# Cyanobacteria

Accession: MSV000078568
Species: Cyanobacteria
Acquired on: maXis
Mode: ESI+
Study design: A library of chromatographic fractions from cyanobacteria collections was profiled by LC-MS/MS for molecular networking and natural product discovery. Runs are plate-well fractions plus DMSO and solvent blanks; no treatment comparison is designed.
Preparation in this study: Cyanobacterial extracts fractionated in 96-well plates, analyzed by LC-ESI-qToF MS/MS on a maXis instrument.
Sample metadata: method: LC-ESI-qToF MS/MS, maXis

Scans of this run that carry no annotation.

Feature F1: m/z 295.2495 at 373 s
107.0830 / 197; 149.1319 / 176; 150.1399 / 104; 151.1104 / 252; 160.1325 / 236; 161.1303 / 162; 163.1119 / 137; 175.1477 / 194; 176.1552 / 104; 179.1449 / 194;
207.1352 / 157; 208.1398 / 114; 221.1638 / 95; 231.2113 / 338; 235.1662 / 135; 241.1928 / 142; 260.2050 / 109; 275.9151 / 102; 277.2163 / 1000; 278.2260 / 164;
279.2259 / 127; 293.2466 / 177

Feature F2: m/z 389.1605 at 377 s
107.0856 / 62; 121.0996 / 62; 125.1002 / 64; 170.9254 / 70; 179.0672 / 66; 191.0887 / 59; 196.0891 / 63; 223.0603 / 85; 223.1752 / 59; 273.1028 / 108;
279.1898 / 99; 287.1639 / 60; 287.2205 / 63; 293.1524 / 67; 309.2034 / 1000; 310.2023 / 324; 333.2284 / 63; 345.1429 / 60; 349.2347 / 134; 355.6623 / 81;
386.2179 / 104; 387.2128 / 114

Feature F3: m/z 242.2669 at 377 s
86.0478 / 490; 107.0877 / 458; 113.0605 / 542; 116.1366 / 406; 119.0238 / 531; 121.1018 / 458; 132.9567 / 563; 133.1041 / 573; 142.0232 / 406; 147.0748 / 1000;
156.0765 / 594; 158.0868 / 490; 162.1180 / 625; 172.1373 / 406; 179.0406 / 427; 183.1001 / 458; 184.9763 / 479; 192.1023 / 500; 201.1836 / 552; 202.9474 / 615;
221.0468 / 511; 224.1345 / 625

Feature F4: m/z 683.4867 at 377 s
99.9277 / 622; 145.0414 / 622; 181.1289 / 622; 186.0605 / 838; 192.1354 / 784; 195.0371 / 622; 199.0962 / 622; 241.1104 / 635; 250.1485 / 648; 287.1673 / 635;
296.0843 / 689; 317.2056 / 784; 318.2203 / 703; 325.0906 / 648; 361.1809 / 622; 419.2256 / 676; 455.2579 / 648; 569.3428 / 676; 597.3292 / 1000; 660.7804 / 703;
681.3951 / 676; 681.4496 / 1000

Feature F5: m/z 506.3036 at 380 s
139.0901 / 266; 145.0242 / 272; 148.0796 / 277; 162.0921 / 277; 162.1098 / 380; 164.0692 / 283; 164.1066 / 826; 165.1109 / 288; 188.0694 / 467; 192.1014 / 1000;
200.1020 / 266; 225.0792 / 484; 273.0032 / 272; 297.0943 / 299; 309.1928 / 293; 383.2657 / 272; 398.2622 / 261; 415.1839 / 261; 424.1320 / 315; 426.2973 / 494;
436.2302 / 380; 449.3001 / 272

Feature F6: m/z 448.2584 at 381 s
95.0818 / 371; 154.0166 / 371; 157.0853 / 363; 159.0784 / 387; 164.1102 / 436; 176.1279 / 379; 208.9722 / 355; 215.1067 / 355; 255.1035 / 363; 267.0818 / 371;
273.9735 / 387; 293.0622 / 460; 313.1626 / 363; 331.1267 / 403; 371.2145 / 1000; 390.9901 / 411; 391.2184 / 363; 393.8245 / 363; 405.7771 / 371; 410.1220 / 443;
435.1859 / 403; 445.3574 / 387

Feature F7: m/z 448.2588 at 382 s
106.0664 / 302; 167.1111 / 280; 183.0129 / 275; 201.1699 / 302; 223.0710 / 297; 238.0504 / 291; 247.1660 / 522; 279.0484 / 412; 314.1669 / 385; 347.1068 / 346;
371.2155 / 511; 372.2256 / 1000; 396.2053 / 390; 407.6993 / 478; 409.0948 / 291; 420.2003 / 363; 437.3679 / 302; 445.0954 / 275

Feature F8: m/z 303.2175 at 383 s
109.0628 / 135; 135.0824 / 215; 135.1167 / 165; 141.0753 / 201; 175.0572 / 135; 185.0971 / 145; 207.1752 / 142; 215.0949 / 152; 244.1188 / 152; 245.1927 / 158;
247.0753 / 185; 249.1032 / 162; 253.1144 / 175; 263.1275 / 152; 263.2017 / 185; 267.2170 / 148; 271.2267 / 142; 277.9370 / 155; 293.1793 / 204; 301.1421 / 419;
301.1754 / 1000; 301.2137 / 155

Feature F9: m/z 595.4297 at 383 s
156.0741 / 254; 183.0964 / 260; 199.1316 / 260; 224.0260 / 308; 224.0588 / 243; 227.1224 / 303; 247.1066 / 249; 249.1189 / 292; 269.0940 / 254; 304.1947 / 281;
318.1547 / 308; 342.1344 / 243; 349.1750 / 281; 438.2964 / 243; 450.1998 / 254; 463.1659 / 270; 509.2713 / 1000; 510.2826 / 373; 577.2062 / 276; 581.2532 / 368;
593.1834 / 335; 593.2834 / 249

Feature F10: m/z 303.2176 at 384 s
122.0556 / 605; 123.0845 / 628; 127.1152 / 512; 135.1193 / 512; 138.0941 / 616; 143.0915 / 558; 149.1240 / 547; 153.0868 / 582; 164.0000 / 570; 172.1233 / 698;
173.1351 / 582; 187.1495 / 639; 217.1573 / 524; 227.1974 / 558; 233.0932 / 558; 240.2384 / 628; 260.1595 / 558; 264.1129 / 558; 271.1335 / 593; 273.1834 / 605;
301.1397 / 908; 301.1763 / 1000

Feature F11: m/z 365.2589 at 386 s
151.0330 / 98; 153.1632 / 114; 164.1556 / 94; 179.1062 / 112; 193.1979 / 98; 199.0951 / 102; 209.1132 / 228; 215.1270 / 102; 227.1267 / 170; 233.0782 / 100;
237.1364 / 114; 247.1342 / 106; 251.1232 / 216; 253.1810 / 92; 265.1399 / 255; 266.1462 / 110; 267.0935 / 106; 278.2159 / 104; 323.1185 / 96; 324.1711 / 100;
344.1879 / 118; 363.2123 / 1000

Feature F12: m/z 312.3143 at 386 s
97.0655 / 28; 98.0581 / 28; 109.0991 / 28; 123.0713 / 33; 125.0929 / 27; 128.0616 / 32; 136.0927 / 32; 143.1434 / 35; 161.0951 / 33; 167.0751 / 32;
183.8512 / 28; 186.1464 / 29; 187.0544 / 32; 198.1752 / 32; 210.1822 / 29; 238.2178 / 29; 277.1149 / 28; 280.2629 / 1000; 280.3109 / 67; 281.2654 / 293;
290.9959 / 29; 293.1759 / 28

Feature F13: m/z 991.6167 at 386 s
164.1019 / 21; 506.2628 / 1000; 507.2647 / 273; 508.2604 / 299; 509.2613 / 75

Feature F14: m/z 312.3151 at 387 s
95.0836 / 24; 119.0840 / 21; 123.1157 / 56; 135.1151 / 23; 143.1438 / 23; 151.1164 / 23; 155.0757 / 21; 159.0862 / 27; 165.1604 / 21; 168.1401 / 25;
170.1547 / 60; 181.1283 / 23; 184.1704 / 23; 189.1654 / 45; 196.0438 / 26; 198.1840 / 37; 207.1766 / 29; 224.1725 / 23; 252.1976 / 23; 279.1299 / 27;
280.2636 / 1000; 281.2650 / 260

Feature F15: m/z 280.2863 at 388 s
116.9139 / 405; 119.0894 / 669; 126.1192 / 385; 129.0909 / 784; 149.0214 / 547; 149.1318 / 683; 161.0905 / 358; 165.1602 / 689; 166.1739 / 365; 189.1624 / 635;
190.0250 / 399; 196.0969 / 385; 221.1872 / 365; 231.1233 / 385; 233.1122 / 419; 242.1212 / 365; 245.0874 / 412; 249.1180 / 372; 249.1831 / 1000; 251.1993 / 554;
261.2175 / 446; 264.2495 / 365

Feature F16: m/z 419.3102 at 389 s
142.0607 / 699; 197.0539 / 548; 208.0704 / 850; 228.1529 / 630; 229.8604 / 726; 249.0774 / 671; 266.0285 / 671; 297.1734 / 644; 312.6810 / 808; 318.1378 / 617;
319.1538 / 644; 322.7975 / 644; 333.1774 / 575; 338.2375 / 1000; 348.2433 / 603; 355.8787 / 671; 357.1678 / 630; 357.2318 / 589; 359.1186 / 713; 381.2000 / 617;
388.2179 / 603; 417.2494 / 589

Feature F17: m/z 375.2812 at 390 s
105.0699 / 1000; 111.1176 / 413; 122.0941 / 433; 131.0890 / 433; 136.0860 / 481; 141.0567 / 471; 169.1059 / 433; 178.9974 / 413; 195.0337 / 413; 201.1251 / 413;
213.0513 / 557; 240.1279 / 481; 275.8845 / 385; 290.0467 / 394; 293.2037 / 423; 311.1519 / 538; 316.0858 / 500; 331.1747 / 490; 331.2032 / 423; 372.8920 / 519;
373.2892 / 500; 373.4494 / 394

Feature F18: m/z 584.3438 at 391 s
107.0791 / 527; 161.0605 / 548; 165.0956 / 516; 224.0891 / 495; 242.1366 / 667; 279.0878 / 742; 302.1372 / 613; 307.2329 / 495; 317.2048 / 527; 331.6743 / 516;
400.2433 / 656; 456.2686 / 624; 492.2464 / 817; 494.2594 / 656; 495.2287 / 538; 498.3602 / 495; 503.3259 / 538; 516.2866 / 1000; 548.2019 / 602; 552.2650 / 839;
554.2618 / 904; 554.5569 / 505

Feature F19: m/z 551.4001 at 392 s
105.0685 / 627; 167.0651 / 547; 171.0758 / 573; 209.1222 / 547; 210.0874 / 774; 232.1469 / 560; 245.1122 / 560; 252.1502 / 587; 274.8674 / 547; 283.0904 / 613;
287.1495 / 600; 301.2039 / 613; 322.6685 / 600; 357.1037 / 547; 374.1574 / 547; 465.1734 / 587; 465.2362 / 720; 503.3125 / 573; 522.2972 / 547; 530.7723 / 640;
549.2927 / 1000; 549.3379 / 547

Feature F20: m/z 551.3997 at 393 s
163.1531 / 608; 169.0181 / 662; 181.1178 / 595; 185.0761 / 568; 249.1166 / 811; 275.1251 / 608; 293.2143 / 568; 313.2304 / 622; 314.1714 / 608; 315.2058 / 608;
318.0918 / 703; 329.1859 / 622; 330.1217 / 608; 357.1023 / 986; 377.1585 / 622; 380.1635 / 622; 439.1815 / 635; 452.0653 / 703; 465.1739 / 622; 477.0432 / 595;
509.9737 / 689; 548.3068 / 1000

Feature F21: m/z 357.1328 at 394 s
123.0100 / 64; 135.0418 / 195; 135.0784 / 63; 149.1053 / 65; 168.8218 / 75; 193.1224 / 85; 206.1598 / 78; 217.0808 / 86; 219.2396 / 65; 223.1676 / 98;
224.1766 / 102; 229.0823 / 231; 237.0486 / 65; 255.2016 / 125; 275.2278 / 67; 277.1772 / 1000; 278.1803 / 99; 279.1946 / 99; 293.1381 / 79; 311.1538 / 79;
354.2036 / 66; 355.2257 / 302

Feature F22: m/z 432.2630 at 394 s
96.0939 / 277; 185.0845 / 253; 187.1532 / 263; 214.0756 / 272; 224.0301 / 225; 229.0788 / 258; 246.0577 / 263; 269.2128 / 216; 279.2028 / 390; 315.0119 / 230;
315.1674 / 230; 316.0229 / 272; 345.2091 / 235; 347.3421 / 239; 350.2186 / 376; 357.1054 / 1000; 365.2321 / 404; 371.2538 / 221; 373.2350 / 225; 392.0470 / 216;
399.2948 / 239; 430.2125 / 253

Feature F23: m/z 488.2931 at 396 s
95.0879 / 403; 117.0712 / 324; 122.0583 / 403; 161.0583 / 806; 163.0738 / 367; 173.0285 / 374; 212.0740 / 453; 303.1660 / 331; 309.2179 / 446; 365.1387 / 374;
377.1279 / 345; 408.2436 / 374; 413.2730 / 626; 427.2378 / 640; 437.2531 / 396; 439.2611 / 453; 443.2993 / 345; 452.2805 / 1000; 453.3002 / 403; 455.2534 / 381;
485.2826 / 489; 486.2844 / 561

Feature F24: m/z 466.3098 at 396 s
91.0527 / 84; 134.1040 / 94; 147.1338 / 81; 161.0589 / 345; 163.0719 / 83; 164.1098 / 229; 169.0467 / 115; 176.0707 / 96; 177.0771 / 118; 192.1020 / 287;
230.0783 / 92; 239.2196 / 128; 271.1524 / 83; 295.2045 / 81; 358.1016 / 118; 434.2469 / 1000; 435.2471 / 227; 436.2460 / 386; 437.2448 / 152; 463.3029 / 355;
464.2247 / 84; 464.3098 / 182

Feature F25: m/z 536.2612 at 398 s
109.1047 / 836; 164.0796 / 918; 195.0867 / 787; 205.0930 / 1000; 246.0792 / 639; 267.1300 / 623; 269.1079 / 607; 278.1138 / 607; 283.1609 / 754; 284.1765 / 836;
315.1528 / 688; 367.1772 / 787; 367.2241 / 639; 385.1462 / 771; 403.2127 / 688; 424.6531 / 639; 457.1696 / 803; 462.8762 / 705; 489.4977 / 869; 493.2561 / 672;
518.2443 / 623; 533.3479 / 639

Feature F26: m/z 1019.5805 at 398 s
520.2451 / 1000; 521.2474 / 296; 522.2433 / 317; 523.2450 / 76; 524.2457 / 23

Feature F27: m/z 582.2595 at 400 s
83.0124 / 355; 93.0728 / 348; 133.0506 / 373; 169.1022 / 380; 180.0856 / 323; 205.1815 / 335; 231.0600 / 335; 262.1457 / 481; 270.3126 / 393; 271.3217 / 481;
294.1708 / 551; 295.1555 / 449; 312.1830 / 1000; 342.1498 / 608; 375.6723 / 348; 432.1956 / 652; 433.2004 / 570; 434.1870 / 424; 435.1956 / 475; 520.2464 / 449;
579.3345 / 411; 580.2652 / 931

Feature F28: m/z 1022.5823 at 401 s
520.2452 / 1000; 521.2480 / 488; 522.2429 / 835; 523.2450 / 232; 524.2473 / 42

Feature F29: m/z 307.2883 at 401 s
95.0857 / 743; 96.0969 / 750; 105.0733 / 419; 121.1024 / 581; 123.1172 / 1000; 137.1308 / 596; 145.0971 / 544; 165.1621 / 449; 195.1389 / 419; 244.1290 / 515;
257.2127 / 478; 259.1216 / 419; 262.1512 / 426; 265.2137 / 676; 269.1082 / 824; 270.1069 / 574; 278.1172 / 684; 289.1196 / 434; 289.1840 / 412; 289.2581 / 515;
305.1551 / 713; 305.2114 / 956

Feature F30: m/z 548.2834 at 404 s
99.0482 / 255; 135.0806 / 236; 137.1329 / 236; 159.1216 / 222; 163.0769 / 231; 198.9605 / 227; 216.1418 / 231; 266.1586 / 268; 329.6845 / 241; 341.1738 / 319;
356.1234 / 241; 359.2246 / 227; 396.2477 / 611; 396.7419 / 948; 401.2041 / 333; 475.2381 / 319; 479.2888 / 236; 488.2151 / 944; 489.2090 / 278; 490.2088 / 1000;
493.7780 / 264; 546.3090 / 264

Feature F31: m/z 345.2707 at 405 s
133.0988 / 117; 135.1146 / 183; 143.0858 / 162; 147.1174 / 279; 149.0977 / 119; 159.1202 / 152; 171.1135 / 160; 173.1297 / 145; 183.1145 / 203; 199.1471 / 128;
211.1491 / 231; 215.1467 / 136; 215.1784 / 140; 221.0552 / 107; 225.1618 / 198; 229.1601 / 135; 241.1955 / 291; 243.2115 / 243; 267.2115 / 409; 285.2215 / 1000;
286.2256 / 231; 303.2291 / 291

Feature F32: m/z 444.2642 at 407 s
148.1176 / 471; 150.1322 / 471; 152.0058 / 433; 159.0385 / 529; 167.0137 / 433; 204.0614 / 567; 211.0566 / 894; 229.0645 / 433; 252.9092 / 548; 306.1317 / 471;
312.1814 / 461; 323.1992 / 471; 325.9153 / 452; 332.1348 / 433; 332.2294 / 490; 334.7111 / 711; 371.3297 / 519; 398.1098 / 442; 407.2411 / 759; 408.2501 / 1000;
441.3022 / 654; 441.9337 / 557

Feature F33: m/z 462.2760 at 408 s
111.0400 / 379; 131.0505 / 402; 131.8458 / 379; 135.0503 / 432; 165.9969 / 394; 174.0244 / 356; 179.0054 / 553; 242.9765 / 341; 253.1467 / 394; 316.2261 / 644;
326.9221 / 356; 337.1535 / 379; 365.1701 / 386; 384.2131 / 371; 392.1841 / 477; 396.2142 / 341; 420.1702 / 432; 432.1863 / 606; 452.1992 / 500; 460.1911 / 1000;
460.2340 / 523; 460.2806 / 735

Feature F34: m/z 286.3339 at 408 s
91.0564 / 531; 121.1085 / 741; 145.0986 / 519; 153.1291 / 617; 153.1660 / 568; 155.0911 / 605; 161.1331 / 593; 186.1360 / 617; 189.0934 / 519; 197.1293 / 531;
201.1281 / 543; 202.9752 / 704; 206.1058 / 629; 211.2457 / 543; 215.0633 / 679; 215.0867 / 654; 225.1599 / 556; 240.1095 / 593; 244.2127 / 605; 267.2047 / 926;
284.2974 / 926; 284.3318 / 1000

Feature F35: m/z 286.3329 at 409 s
117.0668 / 392; 119.0821 / 484; 131.0519 / 392; 131.0815 / 443; 132.0448 / 433; 135.0611 / 546; 147.9338 / 536; 158.1190 / 412; 169.1035 / 484; 179.0588 / 412;
187.1475 / 546; 191.1350 / 577; 211.1562 / 464; 220.9339 / 433; 221.0907 / 443; 223.0955 / 412; 241.1068 / 536; 248.1000 / 526; 249.0695 / 392; 268.2099 / 1000;
284.1363 / 526; 284.2957 / 515

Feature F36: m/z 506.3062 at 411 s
164.1141 / 829; 205.1173 / 524; 209.1251 / 514; 211.1213 / 543; 257.1933 / 505; 282.1470 / 524; 293.1643 / 495; 301.1821 / 476; 307.1213 / 486; 330.0891 / 743;
332.0918 / 486; 339.1663 / 467; 413.9279 / 476; 415.3705 / 467; 425.1737 / 476; 437.1516 / 686; 448.3112 / 676; 471.2838 / 733; 474.1177 / 476; 483.8122 / 505;
485.8585 / 486; 504.2459 / 1000

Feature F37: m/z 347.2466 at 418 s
123.1203 / 174; 131.0816 / 187; 164.1409 / 208; 187.1449 / 178; 220.1456 / 448; 229.1582 / 199; 233.1489 / 174; 249.1465 / 295; 257.1809 / 191; 260.1414 / 199;
261.1437 / 1000; 262.1481 / 286; 277.1756 / 195; 281.1655 / 237; 289.2033 / 241; 293.1906 / 257; 303.2320 / 212; 329.2058 / 178; 341.1463 / 199; 345.1913 / 490;
345.2393 / 228; 345.2791 / 187

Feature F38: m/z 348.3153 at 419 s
110.8682 / 325; 118.0744 / 415; 121.0257 / 325; 135.1198 / 415; 142.9516 / 358; 158.0288 / 333; 161.1309 / 374; 189.0853 / 399; 218.1738 / 342; 227.2191 / 431;
237.1462 / 333; 246.1134 / 504; 260.8734 / 455; 261.1485 / 1000; 273.2105 / 439; 301.2180 / 350; 306.2433 / 342; 318.1840 / 342; 319.2249 / 366; 335.0499 / 382;
340.7307 / 358; 346.2926 / 407

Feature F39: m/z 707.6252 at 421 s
348.2868 / 260; 349.2898 / 75; 382.2720 / 1000; 383.2752 / 251; 384.2790 / 38

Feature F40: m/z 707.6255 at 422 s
348.2869 / 331; 349.2893 / 66; 382.2724 / 1000; 383.2760 / 225; 384.2797 / 52

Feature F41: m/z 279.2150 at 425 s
123.1161 / 541; 135.1159 / 568; 138.1342 / 568; 140.1271 / 432; 149.0211 / 439; 150.0225 / 342; 151.0577 / 363; 153.1315 / 370; 155.0831 / 507; 159.0811 / 466;
160.8556 / 336; 188.0222 / 342; 198.0327 / 390; 211.1331 / 377; 213.1066 / 384; 231.0838 / 377; 233.2306 / 534; 235.1674 / 397; 237.1982 / 390; 255.2343 / 349;
277.1758 / 1000; 277.2153 / 705

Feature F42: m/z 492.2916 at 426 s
121.1058 / 113; 147.0418 / 97; 177.1227 / 99; 207.1355 / 111; 217.1021 / 99; 226.9580 / 107; 229.0765 / 111; 258.8523 / 125; 288.9200 / 158; 306.2187 / 107;
321.1476 / 101; 331.1852 / 109; 354.9221 / 103; 367.1730 / 103; 367.2302 / 103; 391.1063 / 99; 418.0760 / 105; 425.3252 / 99; 478.1473 / 105; 489.2599 / 137;
489.8055 / 105; 490.2704 / 1000

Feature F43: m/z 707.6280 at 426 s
202.1057 / 44; 219.1389 / 52; 226.9590 / 48; 227.9574 / 38; 279.0634 / 39; 305.2062 / 39; 331.2234 / 37; 348.2862 / 385; 349.2901 / 62; 372.8843 / 41;
373.2149 / 38; 376.4193 / 40; 380.2058 / 37; 381.8645 / 44; 382.2704 / 1000; 383.2737 / 423; 407.1580 / 38; 420.1986 / 51; 569.2175 / 46; 592.3466 / 45;
599.4291 / 39; 705.4169 / 48

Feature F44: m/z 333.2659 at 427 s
123.0804 / 81; 128.0574 / 60; 130.0468 / 46; 170.0129 / 47; 174.0954 / 47; 177.1757 / 59; 214.1331 / 53; 240.2669 / 46; 246.1254 / 58; 250.1478 / 47;
251.1970 / 55; 255.0628 / 60; 273.2225 / 56; 275.1084 / 52; 285.0325 / 63; 300.1034 / 48; 301.2153 / 166; 307.1668 / 59; 309.1300 / 48; 311.1662 / 60;
317.2191 / 50; 331.2247 / 1000

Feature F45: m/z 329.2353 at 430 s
46.9178 / 290; 105.0721 / 468; 119.0869 / 237; 143.0854 / 269; 145.0790 / 387; 148.0868 / 226; 156.1364 / 220; 191.1412 / 231; 195.1224 / 247; 222.0750 / 333;
229.0686 / 253; 267.2104 / 1000; 286.3118 / 263; 294.2803 / 376; 294.3137 / 253; 295.2829 / 645; 296.2862 / 220; 298.1635 / 258; 326.2942 / 312; 327.2342 / 392;
327.3057 / 226; 327.3735 / 220

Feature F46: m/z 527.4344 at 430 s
144.0631 / 759; 152.1120 / 833; 181.0676 / 889; 213.1047 / 704; 229.0836 / 741; 237.1533 / 685; 239.0572 / 759; 253.1070 / 778; 259.1514 / 870; 260.0684 / 759;
268.0034 / 722; 275.1921 / 889; 296.2183 / 759; 369.0494 / 741; 392.1977 / 759; 428.8190 / 852; 443.7030 / 759; 453.2609 / 741; 465.7423 / 759; 468.2710 / 704;
524.2558 / 1000; 524.8542 / 704

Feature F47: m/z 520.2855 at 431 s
124.0741 / 445; 158.9262 / 624; 205.0765 / 465; 211.1076 / 475; 235.0982 / 475; 273.1818 / 445; 288.9179 / 465; 295.1094 / 455; 315.0159 / 455; 333.2431 / 495;
365.2323 / 643; 383.2516 / 525; 431.5221 / 564; 432.2242 / 703; 440.3847 / 455; 454.8167 / 495; 456.8008 / 525; 489.8162 / 465; 510.7663 / 465; 517.3177 / 1000;
517.3656 / 465; 518.2987 / 941

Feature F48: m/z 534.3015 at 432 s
135.0092 / 523; 135.0786 / 500; 185.0170 / 614; 220.1779 / 455; 225.0741 / 546; 299.1606 / 523; 316.0835 / 500; 370.2352 / 477; 397.2581 / 546; 400.7561 / 523;
400.9992 / 659; 405.2585 / 455; 432.2233 / 511; 460.2097 / 489; 478.2362 / 455; 489.1602 / 591; 494.9871 / 511; 507.2688 / 523; 518.5312 / 511; 531.3859 / 1000;
532.3787 / 500; 532.4445 / 523

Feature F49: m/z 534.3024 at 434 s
183.0837 / 402; 188.0826 / 455; 191.1022 / 411; 199.1127 / 411; 210.1541 / 464; 220.1818 / 402; 224.1134 / 437; 226.9542 / 393; 245.1220 / 455; 263.1275 / 402;
293.2316 / 491; 333.2419 / 509; 433.2204 / 437; 449.2142 / 402; 458.9461 / 544; 467.1637 / 411; 491.2433 / 455; 498.0147 / 482; 506.2689 / 411; 531.3824 / 741;
532.2872 / 1000; 532.3845 / 777

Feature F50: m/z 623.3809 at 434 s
108.0411 / 436; 223.1016 / 627; 245.1189 / 509; 260.2025 / 509; 298.1779 / 682; 333.2429 / 500; 364.1357 / 718; 370.1962 / 536; 431.1794 / 672; 432.1864 / 727;
468.2783 / 454; 468.7651 / 463; 491.2697 / 482; 530.2508 / 536; 539.2473 / 436; 565.1807 / 427; 569.3326 / 454; 572.1376 / 445; 575.3837 / 573; 620.3975 / 564;
620.4404 / 482; 621.3975 / 1000

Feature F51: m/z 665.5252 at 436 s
142.1440 / 83; 155.1083 / 83; 192.9332 / 97; 262.1611 / 83; 317.2091 / 95; 321.1768 / 89; 333.2456 / 158; 335.2399 / 83; 353.1606 / 91; 355.2238 / 1000;
356.2224 / 200; 357.2341 / 158; 357.9097 / 123; 358.2592 / 95; 359.1796 / 89; 411.1516 / 91; 419.2618 / 85; 498.7701 / 130; 577.3522 / 91; 619.4095 / 87;
662.3702 / 128; 663.4604 / 128

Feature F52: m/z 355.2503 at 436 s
119.0019 / 602; 159.1166 / 489; 181.1233 / 455; 196.2142 / 534; 205.1588 / 523; 209.1572 / 455; 220.9331 / 1000; 222.9203 / 466; 224.1283 / 466; 230.2018 / 545;
270.1310 / 580; 279.1899 / 727; 284.0896 / 466; 284.3546 / 580; 285.1471 / 545; 290.1998 / 580; 309.1165 / 580; 313.1919 / 557; 313.2976 / 500; 332.3204 / 716;
345.2237 / 500; 353.2000 / 807

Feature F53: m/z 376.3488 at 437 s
123.1159 / 673; 158.9585 / 855; 162.1102 / 909; 192.1104 / 800; 216.1682 / 873; 230.1837 / 782; 238.1687 / 891; 248.1441 / 673; 277.1359 / 745; 278.1541 / 727;
289.1803 / 727; 297.1944 / 836; 317.1027 / 691; 320.1255 / 636; 332.2261 / 727; 333.1589 / 800; 338.2818 / 636; 342.1383 / 709; 344.2483 / 636; 360.2816 / 655;
374.3160 / 1000; 374.3853 / 709

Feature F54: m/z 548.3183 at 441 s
149.1005 / 600; 158.9611 / 506; 194.0211 / 506; 210.0677 / 518; 231.0935 / 553; 235.0918 / 530; 305.2070 / 553; 309.2077 / 600; 315.1992 / 506; 355.2231 / 518;
367.2098 / 541; 442.3407 / 530; 452.3283 / 518; 457.1320 / 518; 462.2349 / 530; 481.2081 / 541; 483.1089 / 600; 488.2479 / 918; 489.2431 / 530; 505.1906 / 553;
513.3054 / 659; 546.2528 / 1000

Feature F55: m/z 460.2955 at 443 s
133.0965 / 534; 135.0043 / 603; 169.1010 / 534; 176.9376 / 589; 177.1256 / 507; 194.9395 / 561; 206.0633 / 534; 233.1519 / 507; 237.0729 / 521; 239.2534 / 1000;
276.1924 / 671; 299.1874 / 548; 300.2003 / 479; 337.2123 / 397; 356.1095 / 329; 394.6595 / 561; 402.2985 / 493; 403.3049 / 534; 417.2104 / 521; 436.2923 / 616;
447.9665 / 493; 458.2423 / 561

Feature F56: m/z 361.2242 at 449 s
105.0684 / 57; 121.0863 / 56; 148.0756 / 57; 165.1547 / 53; 179.0803 / 59; 191.1297 / 60; 203.2592 / 57; 221.0524 / 56; 247.2046 / 55; 258.1841 / 65;
274.1624 / 77; 285.1572 / 52; 293.2106 / 1000; 294.0944 / 52; 294.2112 / 362; 327.2358 / 66; 328.2638 / 698; 328.3816 / 68; 329.2681 / 222; 330.2682 / 111;
347.1788 / 90; 359.1685 / 90

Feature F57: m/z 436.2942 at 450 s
141.1113 / 305; 157.1072 / 299; 179.1042 / 326; 191.0856 / 319; 206.1947 / 312; 271.1261 / 368; 290.0743 / 333; 317.1759 / 368; 318.1814 / 382; 335.1929 / 451;
335.2433 / 347; 336.1827 / 347; 349.2035 / 528; 353.1998 / 299; 355.1854 / 299; 367.2139 / 1000; 378.2184 / 333; 381.9390 / 305; 395.2211 / 305; 397.2254 / 305;
402.2675 / 389; 433.3108 / 305

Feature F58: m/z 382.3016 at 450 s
112.0553 / 603; 126.0366 / 493; 213.1650 / 932; 214.1045 / 671; 278.1438 / 561; 288.8453 / 534; 299.1702 / 561; 300.2347 / 534; 313.1647 / 1000; 313.7273 / 767;
317.2088 / 548; 326.1961 / 904; 335.1960 / 589; 337.3929 / 630; 341.1683 / 479; 345.2679 / 712; 352.2771 / 479; 364.2319 / 603; 380.1521 / 534; 380.2401 / 493

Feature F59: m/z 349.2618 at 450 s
96.0782 / 55; 109.1027 / 140; 121.1081 / 65; 135.1153 / 70; 149.1278 / 65; 173.1306 / 78; 175.1474 / 76; 185.1222 / 53; 209.1135 / 178; 210.1853 / 211;
221.1164 / 1000; 222.1208 / 129; 224.2031 / 75; 261.1484 / 73; 283.1310 / 50; 294.1918 / 54; 308.2668 / 59; 315.1883 / 49; 317.1821 / 53; 317.2792 / 86;
335.2940 / 252; 347.2204 / 74

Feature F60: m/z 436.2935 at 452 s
143.0850 / 300; 144.8543 / 360; 155.0214 / 313; 157.0246 / 300; 179.1761 / 300; 195.1146 / 313; 200.0533 / 333; 215.1161 / 327; 260.0965 / 307; 317.1808 / 1000;
318.1878 / 513; 335.1827 / 573; 347.1601 / 340; 349.2085 / 327; 349.3066 / 313; 355.1828 / 333; 367.2139 / 633; 368.2307 / 300; 378.2097 / 300; 407.7612 / 340;
433.2933 / 520; 434.2953 / 400

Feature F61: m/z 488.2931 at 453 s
151.0752 / 159; 151.1193 / 124; 189.1623 / 120; 210.1102 / 122; 276.2820 / 122; 279.1912 / 1000; 280.1943 / 200; 281.1975 / 130; 293.2098 / 418; 294.2099 / 151;
355.2234 / 206; 365.0379 / 118; 392.3138 / 138; 406.7656 / 122; 453.2553 / 143; 454.2511 / 352; 455.2555 / 151; 456.2539 / 138; 485.2828 / 338; 485.3155 / 147;
486.2788 / 589; 486.3260 / 232

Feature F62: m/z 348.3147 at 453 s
139.0741 / 602; 145.1037 / 561; 151.0141 / 794; 175.1502 / 561; 196.1698 / 589; 211.0620 / 383; 217.1907 / 602; 220.8633 / 520; 221.1111 / 1000; 236.1365 / 520;
237.1252 / 794; 261.1440 / 520; 283.0710 / 561; 290.2068 / 671; 297.0300 / 479

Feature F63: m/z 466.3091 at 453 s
169.0443 / 150; 210.0696 / 147; 228.0798 / 332; 229.0761 / 161; 229.9665 / 92; 230.0450 / 98; 230.0743 / 119; 234.0981 / 93; 262.1741 / 93; 265.0983 / 90;
311.1739 / 100; 327.1532 / 88; 332.2283 / 130; 342.2907 / 98; 355.1743 / 128; 367.2197 / 93; 434.2467 / 1000; 435.2563 / 321; 436.2420 / 389; 437.2537 / 183;
449.2651 / 98; 463.2721 / 119
